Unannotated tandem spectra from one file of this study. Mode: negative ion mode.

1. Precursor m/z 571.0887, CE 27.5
59.0124:995 73.0281:90 96.9589:123 101.0232:98 107.0129:93 125.0233:190 135.0440:339 151.0028:204 159.0445:128 165.0184:240 171.0441:134 173.0242:143 175.0399:130 199.0396:189 213.0554:222 215.0347:207 239.0348:112 243.0294:481 245.0451:93 269.0091:168 281.0450:123 307.0263:130 323.0580:122 325.0345:302 365.0669:161 405.0627:198 409.0567:645 571.0884:999

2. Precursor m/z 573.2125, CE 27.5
59.0124:999 71.0124:128 73.0281:40 83.0124:43 85.0280:50 89.0231:47 101.0230:72 113.0231:53 167.0338:50 411.0634:49 433.2238:56 451.2345:147 493.2435:116

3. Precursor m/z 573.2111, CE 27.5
57.0332:79 59.0124:999 71.0124:179 73.0281:267 83.0124:75 85.0280:49 89.0229:61 101.0230:247 113.0231:83 161.0444:57 231.1386:96 271.1706:80 289.1813:71 451.2338:49 493.2448:91

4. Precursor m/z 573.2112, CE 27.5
57.0332:82 59.0124:999 71.0124:164 73.0281:297 83.0123:103 101.0231:262 113.0230:101 125.0229:103 135.0438:163 151.0025:128 159.0444:89 161.0442:75 173.0598:301 175.0390:269 191.0707:211 199.0396:72 215.0705:402 217.0501:201 231.1390:105 241.0505:93 259.0612:525 271.1704:97 285.0406:66 289.1810:73 411.0721:225 421.0931:398 447.0728:311 493.2466:102

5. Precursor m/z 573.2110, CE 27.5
57.0333:81 59.0124:999 71.0124:181 73.0282:268 79.0681:40 83.0126:101 85.0279:65 101.0232:257 113.0230:70 161.0449:71 191.0715:58 215.0707:57 231.1389:70 241.0480:57 259.0613:117 271.1709:63 289.1803:91 493.2470:104

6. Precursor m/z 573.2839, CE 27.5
59.0124:187 71.0125:41 253.0932:168 277.2174:999

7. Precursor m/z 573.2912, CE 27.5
87.0073:999 88.0026:41

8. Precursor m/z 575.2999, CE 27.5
69.0539:653 78.9576:959 136.9478:939 154.9363:943 206.9198:819 207.9591:863 243.1113:898 279.2334:999

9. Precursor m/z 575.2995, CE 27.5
61.9870:229 68.9305:169 94.8704:180 104.0087:176 279.2342:999 303.2325:435 535.9637:258

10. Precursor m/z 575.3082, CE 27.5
87.0074:43 88.0027:51 88.9866:264 89.0230:999

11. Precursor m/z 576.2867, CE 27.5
59.0125:236 69.0044:65 78.9579:210 96.8589:77 168.0423:115 232.9980:78 242.0805:141 272.3170:90 277.2177:823 301.2179:999 502.2986:220 526.2944:672

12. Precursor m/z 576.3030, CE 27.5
61.9869:999

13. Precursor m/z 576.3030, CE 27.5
61.9869:999 278.2215:40

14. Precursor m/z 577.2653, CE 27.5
59.0124:999 71.0124:229 73.0280:133 83.0124:57 85.0280:129 89.0230:142 99.0073:41 101.0231:222 113.0232:109 128.0341:122 161.0449:50 171.0765:50 249.0554:87 577.2646:324

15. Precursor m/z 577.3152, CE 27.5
56.0607:714 165.9883:798 185.0491:890 351.4081:850 489.7433:972 542.7357:999

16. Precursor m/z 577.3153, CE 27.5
61.9870:749 93.0760:482 168.0518:615 367.2043:725 448.2885:865 511.8908:999

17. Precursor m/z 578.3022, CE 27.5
59.0124:172 78.9576:120 168.0418:49 242.0797:76 259.2427:45 279.2330:933 303.2330:999 504.3101:295 528.3094:420

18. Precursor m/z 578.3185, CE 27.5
61.9869:999 280.2363:40

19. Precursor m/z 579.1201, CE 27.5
59.0124:126 71.0124:67 72.9916:151 75.0073:586 89.0231:86 105.0330:53 107.0488:67 119.0488:51 121.0282:320 123.0439:91 133.0284:143 135.0287:999 135.0439:184 151.0389:267 161.0235:57 177.0185:696 179.0342:89 255.1013:98 461.1107:56

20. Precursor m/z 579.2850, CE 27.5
71.0124:63 78.9845:47 79.9559:87 80.9637:659 85.0281:27 94.9794:149 101.0228:29 106.9795:35 122.9746:59 125.0231:34 134.9746:41 148.9904:54 152.9853:76 164.9853:111 225.0070:159 279.2328:38 299.0440:27 579.2851:999

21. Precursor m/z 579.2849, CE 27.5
71.0123:56 78.9844:47 79.9559:91 80.9637:553 82.9526:24 94.9794:120 106.9791:23 122.9745:28 125.0229:42 134.9744:50 148.9903:63 152.9850:49 164.9856:113 225.0073:133 281.2495:26 299.0450:26 579.2848:999

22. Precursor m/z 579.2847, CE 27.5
71.0124:63 78.9845:58 79.9559:92 80.9637:661 94.9794:163 106.9794:38 122.9745:61 125.0232:41 134.9746:45 148.9902:66 152.9852:67 164.9854:107 206.9962:32 225.0072:170 279.2335:32 299.0440:31 579.2850:999

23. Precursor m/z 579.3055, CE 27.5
59.0124:49 61.9869:999 277.2173:104 278.2211:101 279.2232:100 504.3004:52 505.3050:44

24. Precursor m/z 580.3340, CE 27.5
61.9869:999

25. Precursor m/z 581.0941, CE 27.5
59.0124:51 75.0073:229 89.0229:40 133.0284:49 135.0287:364 147.0440:50 173.0235:135 175.0391:57 189.0550:84 199.0396:51 201.0186:564 217.0501:49 219.0293:106 226.9982:97 285.0402:97 445.0567:999 463.0669:244 581.0939:309

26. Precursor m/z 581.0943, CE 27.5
75.0072:80 135.0286:108 195.0450:45 197.0604:44 199.0398:50 223.0397:67 241.0504:205 266.0229:52 267.0300:518 417.0610:103 419.0771:102 445.0570:999 581.0952:43

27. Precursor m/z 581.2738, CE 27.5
63.9122:475 184.1982:632 198.2479:708 581.2753:999

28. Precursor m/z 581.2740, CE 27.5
54.0815:360 78.9576:883 365.3597:559 447.1352:999 448.1401:592 556.2916:532

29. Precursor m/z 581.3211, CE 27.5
59.0124:45 61.9869:999 279.2330:95 280.2366:138 281.2397:110 506.3147:51

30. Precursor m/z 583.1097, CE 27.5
59.0123:73 75.0073:158 89.0231:40 135.0286:283 135.0437:94 159.0443:51 173.0599:42 175.0390:151 199.0394:253 201.0187:236 217.0502:140 241.0505:243 243.0296:114 259.0604:65 285.0403:239 421.0837:47 447.0728:999 539.2331:75

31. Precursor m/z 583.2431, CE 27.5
96.9587:999

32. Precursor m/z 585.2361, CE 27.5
59.0124:62 122.0599:53 136.0757:68 346.1567:46 360.1720:44 374.1522:45 378.1832:75 386.1508:72 404.1617:999 422.1725:248 585.2352:75

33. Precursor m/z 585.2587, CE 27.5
96.9587:999

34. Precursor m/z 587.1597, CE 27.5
78.9576:436 152.9948:500 171.0055:201 245.0431:999

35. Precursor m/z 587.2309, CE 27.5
59.0124:90 116.0704:646 128.0340:999 183.1127:71 209.0928:92 227.1035:94 245.1142:872 309.1144:43

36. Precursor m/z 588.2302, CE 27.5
58.0898:50 59.0125:380 61.8960:45 64.9655:49 71.0124:123 73.0282:123 79.9559:64 85.0280:50 96.9589:110 99.1055:54 101.0230:86 102.0548:358 116.9260:62 128.0340:698 146.0445:87 196.8367:74 252.1235:64 265.0106:76 306.0741:90 373.1870:158 407.7166:69 415.1956:280 477.0708:74 526.2336:71 544.2411:999 564.9112:75

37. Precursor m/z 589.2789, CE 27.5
59.0124:999 71.0124:85 73.0281:41 85.0281:58 101.0231:77 113.0231:42 161.0445:50 467.3013:110 509.3121:108

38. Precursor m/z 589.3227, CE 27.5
75.0073:999

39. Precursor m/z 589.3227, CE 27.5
75.0073:999

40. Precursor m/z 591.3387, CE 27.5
75.0073:999

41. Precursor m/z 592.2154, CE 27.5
58.0046:57 102.0547:318 128.0341:351 146.0447:157 146.0599:82 150.0549:123 204.0658:109 241.0982:89 243.1138:94 255.1141:130 283.1091:121 297.1243:157 313.1200:123 325.1200:74 329.1517:100 337.1201:97 355.1302:490 367.1308:59 373.1408:279 385.1406:56 391.1308:68 472.1721:56 484.1734:65 502.1834:879 514.1822:71 532.1937:62 556.1948:63 592.2156:999

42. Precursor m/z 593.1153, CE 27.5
75.0073:108 95.0489:41 105.0332:154 121.0284:71 123.0439:45 133.0283:999 135.0287:560 149.0232:95 149.0596:56 159.0290:47 161.0233:54 163.0388:49 177.0185:606 177.0545:166 207.0658:87 251.0558:64 295.0454:59 297.0610:71

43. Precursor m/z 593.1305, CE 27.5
121.0282:999 165.0184:43 209.0450:460 549.1043:58 593.1307:81

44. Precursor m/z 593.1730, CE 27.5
59.0124:999 71.0123:65 73.0281:42 85.0279:46 93.0331:85 101.0230:128 113.0230:42 137.0232:150 161.0445:40 207.0868:361 249.0978:124

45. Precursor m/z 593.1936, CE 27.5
59.0124:366 71.0124:240 85.0281:57 88.9866:288 89.0230:999 101.0230:194 113.0230:117 119.0337:142 161.0446:55 179.0552:171 221.0659:40 251.0771:524 323.0984:47 503.1621:777

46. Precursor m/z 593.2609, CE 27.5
59.0124:999 71.0124:86 85.0280:42 101.0231:74 463.2710:65

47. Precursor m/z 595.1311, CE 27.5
75.0073:196 89.0230:43 135.0287:999 179.0341:47 297.0616:150

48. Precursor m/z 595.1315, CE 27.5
75.0073:178 89.0230:42 133.0284:49 135.0287:999 179.0345:67 297.0616:293

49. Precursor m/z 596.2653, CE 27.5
59.0125:94 61.9868:42 82.0286:70 84.0444:60 86.0237:41 120.0117:42 127.0503:43 127.0866:58 128.0341:999 153.0659:138 171.0767:190 195.0779:51 215.1660:83 231.0461:52 249.0550:127 264.0992:47 344.1098:125 360.0897:90 378.0984:659

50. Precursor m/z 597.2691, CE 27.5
59.0123:422 61.9870:116 96.9588:330 116.9276:227 128.0344:199 209.1183:301 253.0934:253 263.1819:107 307.1913:999 325.2026:309 347.8941:106 512.5363:98 543.2804:906 561.2911:278 597.2700:784

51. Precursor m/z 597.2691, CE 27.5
59.0123:417 60.0741:100 61.9870:455 71.0125:133 84.9497:200 88.8831:116 96.9587:372 101.0231:121 102.0381:115 102.0471:121 113.0231:171 128.0341:166 129.8833:124 143.9898:194 209.1184:245 247.1471:168 253.0933:191 307.1920:787 325.2031:377 483.0287:170 543.2816:999 561.2929:373 597.2678:792

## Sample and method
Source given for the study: Physcomitrium patens
Acquired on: Q Exactive
Dataset: Reference metabolome of Physcomitrium patens, several tissues, redundant spectra removed
